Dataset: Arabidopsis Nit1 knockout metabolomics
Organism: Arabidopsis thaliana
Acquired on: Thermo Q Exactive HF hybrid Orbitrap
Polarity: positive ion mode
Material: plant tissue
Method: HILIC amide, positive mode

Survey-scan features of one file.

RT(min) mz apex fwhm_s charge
1.15 214.1012 6.0e5 2 -
1.15 214.0777 5.6e5 5 -
1.15 219.1528 5.4e5 3 -
1.16 193.1437 2.8e6 2 -
1.16 334.1553 2.6e6 2 1
1.16 304.1447 1.7e6 2 1
1.16 130.0652 1.3e6 6 -
1.16 158.1177 8.9e5 3 -
1.16 217.0973 5.9e5 2 -
1.16 505.3900 5.4e5 2 2
1.17 121.0860 2.4e6 2 -
1.17 170.1177 2.3e6 7 1
1.17 559.1926 1.8e6 2 1
1.17 116.0707 1.5e6 9 -
1.17 193.0895 1.2e6 2 -
1.17 210.1702 8.9e5 2 -
1.17 61.0399 7.5e5 6 -
1.17 350.0995 6.7e5 2 -
1.17 138.1125 5.3e5 2 -
1.18 117.0370 3.9e6 2 -
1.18 177.0945 3.6e6 2 1
1.18 216.1959 3.1e6 2 -
1.18 144.9823 2.8e6 7 -
1.18 542.1659 1.0e6 2 -
1.18 244.1910 6.2e5 2 -
1.18 465.1660 1.3e6 3 1
1.18 97.0761 7.8e5 3 -
1.18 387.1439 6.4e5 2 -
1.18 186.1126 5.4e5 3 -
1.19 96.0808 4.9e6 2 -
1.19 161.0788 4.7e6 2 -
1.19 102.1278 4.1e6 6 -
1.19 195.1241 4.0e6 2 1
1.19 182.0612 3.0e6 2 -
1.19 115.0577 2.9e6 2 -
1.19 177.1056 2.4e6 2 -
1.19 161.0760 1.8e6 2 -
1.19 143.0526 1.6e6 2 -
1.19 154.1229 1.1e6 2 -
1.19 112.0758 8.7e5 3 -
1.19 364.1658 8.1e5 2 -
1.19 95.0492 6.7e5 2 -
1.19 162.5629 6.2e5 2 -
1.19 157.6518 6.0e5 2 -
1.19 458.3217 5.9e5 2 2
1.19 145.0554 5.6e5 2 -
1.19 214.1018 5.3e5 3 -
1.20 147.0474 4.7e6 1 -
1.20 126.0914 2.4e6 2 -
1.20 275.1248 1.4e6 2 -
1.20 430.0981 1.0e6 2 -
1.20 163.0893 5.9e5 2 -
1.21 123.1169 1.2e6 1 -
1.21 119.0526 1.2e6 2 -
1.21 115.0754 1.0e6 1 -
1.21 107.0856 6.0e5 2 -
1.21 169.1225 5.9e5 1 -
1.21 334.1552 4.2e6 2 1
1.21 272.2223 3.0e6 2 -
1.21 158.0964 1.1e6 2 -
1.22 75.0264 1.8e6 3 -
1.23 63.9982 3.0e6 3 -
1.23 259.0481 2.0e6 2 -
1.23 65.0059 1.9e6 2 -
1.23 81.0336 1.8e6 3 -
1.23 447.3471 1.4e6 2 -
1.23 143.9499 1.3e6 2 -
1.23 148.2235 1.3e6 2 -
1.23 243.0744 1.2e6 2 -
1.23 219.1052 1.2e6 2 -
1.23 189.0660 1.1e6 2 -
1.23 62.9904 9.8e5 2 -
1.23 313.1016 7.9e5 2 -
1.23 63.9971 5.4e5 3 -
1.23 147.0605 5.3e6 2 -
1.23 82.0652 2.8e6 3 -
1.23 85.0108 2.1e6 2 -
1.23 145.1198 1.9e6 2 -
1.23 146.5487 5.3e5 3 -
1.24 186.0174 1.0e6 3 -
1.25 130.0651 3.7e6 3 -
1.25 149.0742 1.6e6 2 -
1.25 143.9523 8.7e5 1 -
1.25 145.5803 7.1e5 4 -
1.26 320.1428 1.8e6 2 -
1.26 158.0601 1.7e6 2 -
1.26 495.1768 1.5e6 2 -
1.26 550.1118 6.7e5 1 -
1.26 593.4418 6.2e5 2 -
1.26 482.1924 5.9e5 2 -
1.27 465.1660 3.2e6 2 -
1.27 243.0533 1.4e6 2 -
1.27 813.4918 1.3e6 1 -
1.27 250.1551 9.8e5 2 -
1.27 206.0950 8.6e5 2 -
1.27 188.0708 8.5e5 2 -
1.27 615.4561 6.2e5 1 2
1.27 144.9824 2.9e6 10 -
1.28 282.1469 2.0e6 2 -
1.28 266.1729 1.8e6 2 -
